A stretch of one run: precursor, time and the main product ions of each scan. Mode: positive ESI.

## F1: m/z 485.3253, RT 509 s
dominant (> 50 %): 187.037 / 259.097 / 485.322. major (15–50 %): 148.997 / 321.272. minor (4–15 %): 82.070 / 83.080 / 95.084 / 119.086 / 133.081 / 133.100 / 157.104 / 175.131 / 177.127 / 179.078 / 181.083 / 187.146 / 189.057 / 205.049 / 219.042 / 227.076 / 229.049 / 229.085 / 248.176 / 250.987 / 260.094 / 321.149 / 322.275 / 365.189 / 419.169 / 439.334 / 471.936 / 482.363 / 482.829 / 483.336 / 483.376.

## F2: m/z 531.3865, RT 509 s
dominant (> 50 %): 531.386. minor (4–15 %): 177.053 / 229.084 / 305.114 / 400.206 / 529.366. trace (≤ 4 %): 111.044 / 118.035 / 123.116 / 137.134 / 172.173 / 186.043 / 209.197 / 210.117 / 212.111 / 215.180 / 227.210 / 259.090 / 273.059 / 281.994 / 306.224 / 355.179 / 368.167 / 375.104 / 383.777 / 410.209 / 419.106 / 441.326 / 452.045 / 463.258 / 465.314 / 475.311 / 480.702 / 495.336 / 522.381 / 529.107.

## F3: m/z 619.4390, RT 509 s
dominant (> 50 %): 619.436. minor (4–15 %): 309.172 / 363.282 / 475.147 / 540.005 / 617.411. trace (≤ 4 %): 97.027 / 99.044 / 122.098 / 158.956 / 197.083 / 199.125 / 227.068 / 237.119 / 259.100 / 275.170 / 276.061 / 281.076 / 292.269 / 308.113 / 317.078 / 329.036 / 359.170 / 369.178 / 387.063 / 395.115 / 424.953 / 425.088 / 445.295 / 470.202 / 490.204 / 499.683 / 506.156 / 594.315 / 617.135 / 617.696.

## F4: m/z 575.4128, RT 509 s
dominant (> 50 %): 575.415. major (15–50 %): 345.239 / 349.140. minor (4–15 %): 81.030 / 243.171 / 346.244 / 350.144. trace (≤ 4 %): 87.043 / 111.079 / 122.057 / 125.053 / 137.055 / 153.004 / 169.087 / 186.093 / 229.081 / 252.067 / 255.071 / 275.133 / 294.145 / 311.143 / 321.125 / 321.241 / 336.797 / 347.231 / 355.134 / 408.079 / 467.358 / 472.285 / 477.158 / 493.195 / 505.332 / 528.353 / 573.273 / 573.344 / 573.406.

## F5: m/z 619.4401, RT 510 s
dominant (> 50 %): 619.441. minor (4–15 %): 105.070 / 161.095 / 169.132 / 259.097 / 268.051 / 321.181 / 324.029 / 363.308 / 368.977 / 444.398 / 545.221 / 573.209 / 605.240 / 616.417 / 617.181 / 617.303 / 617.409. trace (≤ 4 %): 133.096 / 138.095 / 289.057 / 358.769 / 362.213 / 365.101 / 391.964 / 398.159 / 407.203 / 445.277 / 456.178 / 458.986 / 491.216 / 491.345 / 501.237 / 516.738 / 548.788 / 592.739.

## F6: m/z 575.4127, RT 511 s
dominant (> 50 %): 349.141 / 575.413. major (15–50 %): 345.239. minor (4–15 %): 99.040 / 123.038 / 125.055 / 243.168 / 251.077 / 321.244 / 346.249 / 350.145 / 572.346. trace (≤ 4 %): 81.030 / 114.875 / 133.106 / 138.039 / 175.043 / 204.185 / 227.126 / 246.141 / 248.047 / 253.193 / 284.045 / 294.146 / 305.996 / 326.099 / 343.992 / 345.278 / 348.307 / 364.673 / 381.676 / 400.091 / 403.270 / 436.147 / 459.209 / 557.202.

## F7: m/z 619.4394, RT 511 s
dominant (> 50 %): 619.436. major (15–50 %): 545.216 / 573.217 / 605.239. minor (4–15 %): 176.034 / 177.108 / 214.866 / 248.091 / 308.100 / 312.161 / 349.142 / 361.150 / 363.286 / 377.191 / 386.110 / 400.166 / 418.193 / 430.207 / 436.097 / 444.182 / 445.207 / 445.237 / 471.229 / 473.188 / 475.203 / 477.241 / 490.198 / 497.144 / 499.205 / 500.175 / 517.224 / 546.221 / 561.203 / 564.235 / 606.267 / 617.356.

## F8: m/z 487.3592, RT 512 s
dominant (> 50 %): 487.361. major (15–50 %): 187.038 / 259.094 / 485.324. minor (4–15 %): 229.087 / 260.102 / 321.281 / 485.276. trace (≤ 4 %): 123.115 / 135.085 / 171.080 / 177.132 / 199.111 / 205.050 / 229.052 / 230.088 / 237.081 / 251.072 / 257.154 / 322.284 / 327.166 / 333.090 / 336.974 / 355.222 / 356.135 / 356.734 / 396.140 / 403.782 / 427.338 / 435.307 / 440.117 / 447.240 / 453.794 / 467.179 / 467.309 / 484.342.

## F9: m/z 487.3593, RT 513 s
dominant (> 50 %): 487.361. major (15–50 %): 259.097 / 485.325. minor (4–15 %): 187.034 / 229.086 / 321.276. trace (≤ 4 %): 95.085 / 155.014 / 173.076 / 175.146 / 189.052 / 190.058 / 195.134 / 211.150 / 227.072 / 229.050 / 229.175 / 246.125 / 257.097 / 260.097 / 263.061 / 267.178 / 295.089 / 300.985 / 319.097 / 322.283 / 337.145 / 355.228 / 357.057 / 360.124 / 369.111 / 435.340 / 447.145 / 454.277 / 467.323 / 471.315.

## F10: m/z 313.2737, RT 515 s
dominant (> 50 %): 313.276. major (15–50 %): 201.054 / 215.065 / 243.072 / 257.081 / 311.256. minor (4–15 %): 89.061 / 107.084 / 111.080 / 123.117 / 140.916 / 143.016 / 147.119 / 159.025 / 200.857 / 202.027 / 203.036 / 240.062 / 251.166 / 253.018 / 259.107 / 267.155 / 270.153 / 271.092 / 271.147 / 273.993 / 278.163 / 280.083 / 281.067 / 289.057 / 298.072 / 298.096 / 303.062 / 303.090 / 310.201 / 311.226.

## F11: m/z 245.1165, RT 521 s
dominant (> 50 %): 189.053 / 245.118. major (15–50 %): 131.046. minor (4–15 %): 159.045 / 161.058 / 177.054 / 185.057 / 190.053 / 210.071 / 213.096 / 219.078 / 222.080. trace (≤ 4 %): 84.087 / 125.061 / 132.051 / 134.058 / 145.102 / 155.035 / 156.095 / 163.973 / 171.047 / 175.065 / 178.065 / 188.071 / 191.049 / 194.132 / 197.057 / 198.056 / 201.089 / 202.101 / 203.072 / 204.127 / 211.075 / 214.085 / 221.148 / 230.094.

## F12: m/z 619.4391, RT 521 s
dominant (> 50 %): 619.440. minor (4–15 %): 83.085 / 359.217. trace (≤ 4 %): 121.102 / 122.099 / 143.088 / 159.001 / 170.999 / 171.071 / 192.140 / 200.154 / 221.162 / 223.064 / 229.087 / 259.095 / 260.174 / 281.075 / 285.126 / 295.104 / 298.142 / 318.673 / 331.970 / 339.107 / 349.142 / 360.270 / 361.230 / 363.286 / 377.215 / 377.268 / 415.971 / 431.202 / 448.703 / 506.148 / 590.149 / 609.792 / 617.361.

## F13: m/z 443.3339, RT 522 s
dominant (> 50 %): 443.334. trace (≤ 4 %): 86.072 / 95.084 / 112.117 / 119.086 / 120.091 / 121.102 / 184.046 / 184.068 / 199.148 / 214.059 / 221.192 / 229.085 / 248.135 / 251.209 / 251.235 / 259.100 / 269.227 / 282.096 / 292.235 / 293.137 / 309.102 / 313.182 / 315.284 / 317.183 / 333.066 / 337.077 / 404.195 / 423.372 / 425.297 / 425.348 / 435.139 / 437.237 / 440.754 / 441.208 / 441.343.

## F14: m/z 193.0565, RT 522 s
dominant (> 50 %): 135.043 / 170.041. major (15–50 %): 152.028 / 153.021 / 155.087 / 158.110 / 161.034 / 167.082 / 183.121 / 184.054 / 188.951. minor (4–15 %): 145.064 / 151.024 / 171.909 / 174.985.

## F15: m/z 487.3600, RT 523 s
dominant (> 50 %): 487.362. major (15–50 %): 259.095. minor (4–15 %): 229.085 / 485.323. trace (≤ 4 %): 81.069 / 140.070 / 147.111 / 151.109 / 161.134 / 173.113 / 179.076 / 187.035 / 189.055 / 196.112 / 229.047 / 229.238 / 231.063 / 242.116 / 246.089 / 260.084 / 260.170 / 267.928 / 281.078 / 315.230 / 321.274 / 329.170 / 351.165 / 360.194 / 377.107 / 378.176 / 410.303 / 442.332 / 454.267 / 484.339 / 484.361 / 485.214.

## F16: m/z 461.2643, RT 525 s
dominant (> 50 %): 461.266. minor (4–15 %): 148.995 / 165.092 / 313.275 / 459.338. trace (≤ 4 %): 95.089 / 121.099 / 122.105 / 129.073 / 137.056 / 160.963 / 161.060 / 167.070 / 179.068 / 183.045 / 186.135 / 197.128 / 206.129 / 213.151 / 223.035 / 230.091 / 255.208 / 263.228 / 314.276 / 354.276 / 354.325 / 357.327 / 423.338 / 425.336 / 431.193 / 441.333 / 443.264 / 443.347 / 444.359 / 458.367 / 459.285.

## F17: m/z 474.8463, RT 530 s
dominant (> 50 %): 86.096. major (15–50 %): 251.069 / 284.195. minor (4–15 %): 81.069 / 121.103 / 123.115 / 140.075 / 143.119 / 185.163 / 199.180 / 200.177 / 223.110 / 227.173 / 229.085 / 248.087 / 256.197 / 275.080 / 285.197 / 311.247 / 325.094 / 340.266 / 353.263 / 358.298 / 361.729 / 383.281 / 398.320 / 414.352 / 418.318 / 418.804 / 451.325 / 457.351 / 472.343 / 473.235 / 473.310.

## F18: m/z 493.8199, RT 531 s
dominant (> 50 %): 493.820. major (15–50 %): 491.301. minor (4–15 %): 317.177 / 366.741 / 492.309. trace (≤ 4 %): 155.103 / 168.061 / 197.126 / 207.116 / 214.080 / 225.147 / 240.067 / 251.068 / 259.096 / 265.086 / 266.065 / 267.103 / 293.690 / 295.153 / 304.196 / 319.185 / 322.202 / 330.709 / 335.189 / 364.218 / 365.161 / 367.259 / 386.115 / 394.778 / 423.282 / 423.772 / 437.197 / 445.291 / 479.820 / 484.809 / 491.389.

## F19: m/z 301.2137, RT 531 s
dominant (> 50 %): 301.216. major (15–50 %): 175.040. minor (4–15 %): 85.104 / 93.072 / 119.049 / 163.040 / 176.041 / 225.055 / 229.083 / 231.106 / 232.104 / 245.117 / 270.809 / 272.129 / 281.084 / 289.132 / 299.671. trace (≤ 4 %): 81.070 / 97.099 / 114.010 / 136.931 / 147.044 / 153.023 / 167.916 / 170.061 / 173.120 / 187.131 / 205.107 / 219.210 / 241.143 / 249.830 / 260.091 / 263.233 / 281.317 / 287.073 / 289.080.

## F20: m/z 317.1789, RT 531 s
dominant (> 50 %): 317.178. minor (4–15 %): 95.084 / 107.086 / 109.102 / 119.015 / 123.115 / 135.119 / 139.004 / 177.103 / 184.048 / 222.032 / 229.061 / 237.182 / 239.098 / 259.095 / 261.121 / 286.168 / 303.071. trace (≤ 4 %): 81.069 / 93.069 / 129.090 / 143.068 / 147.114 / 163.072 / 176.993 / 180.031 / 191.144 / 195.060 / 249.116 / 253.144 / 260.087 / 261.151 / 262.127 / 279.129 / 284.126 / 301.201.

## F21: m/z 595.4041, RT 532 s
dominant (> 50 %): 317.178 / 335.188. major (15–50 %): 318.184. minor (4–15 %): 319.183 / 336.191 / 349.158 / 593.368 / 593.401. trace (≤ 4 %): 89.061 / 113.061 / 166.047 / 179.093 / 191.035 / 197.082 / 201.096 / 209.083 / 213.065 / 229.078 / 235.118 / 265.084 / 268.121 / 272.909 / 307.194 / 321.207 / 334.158 / 389.389 / 433.252 / 456.924 / 461.141 / 461.304 / 475.129 / 568.874 / 591.867 / 592.346 / 592.527 / 592.883.

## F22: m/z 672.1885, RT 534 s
dominant (> 50 %): 349.141. major (15–50 %): 411.104 / 524.127 / 623.241 / 624.257 / 672.186. minor (4–15 %): 109.102 / 125.002 / 164.967 / 165.052 / 173.096 / 229.087 / 235.131 / 235.192 / 239.078 / 243.053 / 272.141 / 282.105 / 315.156 / 346.235 / 350.143 / 351.145 / 406.187 / 411.242 / 414.148 / 425.072 / 445.245 / 450.198 / 513.579 / 605.256 / 609.987 / 617.341 / 624.533 / 630.305 / 641.836 / 644.202.

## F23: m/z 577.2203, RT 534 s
dominant (> 50 %): 349.140. major (15–50 %): 321.144 / 575.426. minor (4–15 %): 99.077 / 107.958 / 111.046 / 125.055 / 137.097 / 162.909 / 206.101 / 222.949 / 243.063 / 247.173 / 251.069 / 255.102 / 260.092 / 269.109 / 299.094 / 311.183 / 320.190 / 326.127 / 341.710 / 346.240 / 350.139 / 352.129 / 398.358 / 401.113 / 448.195 / 453.142 / 487.294 / 552.345 / 557.752 / 561.418 / 574.315 / 575.309 / 575.344.

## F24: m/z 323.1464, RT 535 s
dominant (> 50 %): 281.079 / 323.146. major (15–50 %): 213.054 / 239.069 / 241.047 / 255.066 / 282.088 / 285.113 / 294.074 / 299.090. minor (4–15 %): 95.083 / 138.057 / 165.065 / 183.086 / 186.096 / 197.094 / 200.048 / 211.074 / 225.059 / 239.047 / 241.080 / 243.105 / 253.084 / 253.122 / 269.025 / 271.097 / 281.028 / 283.097 / 290.087 / 297.100 / 307.152 / 311.126 / 311.155 / 312.711 / 321.078 / 321.134.

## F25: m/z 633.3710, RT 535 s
dominant (> 50 %): 633.371. major (15–50 %): 91.054. minor (4–15 %): 142.917 / 157.821 / 158.090 / 219.055 / 220.035 / 255.056 / 276.110 / 301.172 / 305.239 / 311.256 / 322.144 / 335.128 / 373.183 / 377.078 / 393.243 / 401.183 / 403.201 / 404.172 / 405.301 / 438.905 / 451.222 / 505.238 / 509.253 / 510.091 / 520.276 / 531.221 / 545.220 / 573.206 / 619.259 / 630.336 / 630.409 / 630.880 / 631.401. trace (≤ 4 %): 313.095.

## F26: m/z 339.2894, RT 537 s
dominant (> 50 %): 339.292. minor (4–15 %): 81.058 / 83.084 / 85.101 / 95.084 / 97.063 / 97.104 / 97.993 / 109.099 / 125.130 / 127.054 / 135.001 / 151.074 / 220.069 / 226.230 / 237.042 / 248.162 / 251.143 / 254.110 / 255.125 / 257.068 / 259.090 / 263.132 / 265.239 / 266.121 / 275.289 / 280.094 / 281.086 / 297.923 / 298.110 / 299.160 / 305.099 / 310.081 / 315.105 / 316.335 / 325.098.

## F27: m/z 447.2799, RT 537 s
dominant (> 50 %): 151.074 / 183.040. major (15–50 %): 121.100 / 256.038 / 431.348 / 444.318. minor (4–15 %): 91.056 / 98.982 / 100.122 / 105.070 / 109.062 / 145.024 / 155.011 / 169.091 / 172.090 / 175.030 / 187.152 / 191.110 / 217.156 / 225.163 / 239.035 / 241.115 / 246.060 / 285.179 / 321.136 / 323.194 / 360.137 / 361.166 / 387.067 / 406.333 / 413.343 / 430.352 / 438.276 / 445.167 / 445.302 / 445.341.

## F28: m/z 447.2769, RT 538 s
dominant (> 50 %): 447.273. major (15–50 %): 151.074. minor (4–15 %): 123.115 / 152.081 / 183.041 / 430.351 / 431.355. trace (≤ 4 %): 97.064 / 122.106 / 139.152 / 149.096 / 155.011 / 173.130 / 177.041 / 184.046 / 189.053 / 191.106 / 199.052 / 205.120 / 221.188 / 252.187 / 259.104 / 260.104 / 269.231 / 277.180 / 284.136 / 301.237 / 321.814 / 379.204 / 389.226 / 395.342 / 401.328 / 404.197 / 426.143 / 432.359 / 445.297.

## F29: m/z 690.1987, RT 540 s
dominant (> 50 %): 338.100 / 353.102 / 690.198. major (15–50 %): 310.106 / 339.109 / 354.109. minor (4–15 %): 85.101 / 107.052 / 128.059 / 145.027 / 150.063 / 242.044 / 243.065 / 251.067 / 251.201 / 268.063 / 280.068 / 282.095 / 284.059 / 311.111 / 322.073 / 323.083 / 324.088 / 337.072 / 339.290 / 340.122 / 352.093 / 427.143 / 429.330 / 432.284 / 447.138 / 460.298 / 521.612 / 621.812 / 665.748 / 687.301.

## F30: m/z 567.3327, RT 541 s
dominant (> 50 %): 567.333. minor (4–15 %): 81.071 / 91.053 / 133.086 / 133.105 / 141.049 / 229.085 / 278.078 / 281.086 / 351.194 / 511.768 / 522.260 / 564.329 / 564.856 / 565.361. trace (≤ 4 %): 108.088 / 139.069 / 159.039 / 163.151 / 180.895 / 187.149 / 197.048 / 216.087 / 225.014 / 227.127 / 277.140 / 285.087 / 307.260 / 311.114 / 367.095 / 368.036 / 499.355 / 512.770 / 527.344 / 537.253 / 548.359.

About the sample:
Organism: Citrus sinensis
MS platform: maXis 4G
Preparation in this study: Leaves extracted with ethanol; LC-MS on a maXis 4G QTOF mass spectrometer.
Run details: extract: ethanol; method: maXis 4G LC-MS; material: leaf
Project: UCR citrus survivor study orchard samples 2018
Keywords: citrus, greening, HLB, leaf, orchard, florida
